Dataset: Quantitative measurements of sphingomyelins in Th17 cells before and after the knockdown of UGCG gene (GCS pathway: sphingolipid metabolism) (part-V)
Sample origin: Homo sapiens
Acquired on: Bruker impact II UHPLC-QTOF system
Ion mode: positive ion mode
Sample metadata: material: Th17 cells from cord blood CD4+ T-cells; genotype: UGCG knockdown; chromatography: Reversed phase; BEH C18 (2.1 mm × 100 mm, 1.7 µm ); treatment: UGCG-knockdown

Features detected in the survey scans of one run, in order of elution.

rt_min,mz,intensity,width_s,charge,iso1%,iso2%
12.14,222.891,3.8e3,413,-,-,-
12.17,210.897,2.8e3,408,-,-,-
12.17,590.423,2.1e3,525,-,-,-
12.17,405.349,7.6e2,37,-,-,-
12.17,413.306,7.2e2,13,-,-,-
12.18,332.296,1.2e3,243,-,-,-
12.21,706.587,7.1e2,54,-,-,-
12.22,266.282,7.8e2,14,-,-,-
12.22,383.109,7.7e2,102,-,-,-
12.22,491.308,7.0e2,23,-,-,-
12.22,328.204,6.9e2,13,-,-,-
12.28,266.924,1.0e3,6,-,-,-
12.28,376.940,7.0e2,20,-,-,-
12.29,634.449,2.1e3,507,-,-,-
12.33,910.453,7.5e2,79,-,-,-
12.34,259.914,7.8e2,38,-,-,-
12.34,513.320,6.8e2,14,-,-,-
12.37,789.675,7.2e2,57,-,-,-
12.37,679.429,7.0e2,19,-,-,-
12.39,297.239,9.0e2,41,-,-,-
12.44,234.916,1.4e3,312,-,-,-
12.44,288.218,8.5e2,31,-,-,-
12.44,535.333,6.9e2,36,-,-,-
12.47,681.492,7.0e2,26,-,-,-
12.48,257.301,2.9e3,481,-,-,-
12.48,557.443,9.3e2,468,-,-,-
12.50,892.535,7.5e2,179,-,-,-
12.50,419.314,6.8e2,83,-,-,-
12.52,546.397,1.7e3,518,-,-,-
12.55,275.005,7.5e2,36,-,-,-
12.56,510.295,7.9e2,320,-,-,-
12.57,245.900,7.6e2,21,-,-,-
12.58,256.940,8.8e2,75,-,-,-
12.58,498.899,7.7e2,107,-,-,-
12.59,499.313,7.3e2,69,-,-,-
12.60,335.043,1.7e3,239,-,-,-
12.60,521.327,1.1e3,27,-,-,-
12.61,332.329,1.9e3,478,-,-,-
12.61,720.550,7.0e2,81,-,-,-
12.62,748.581,6.8e2,66,-,-,-
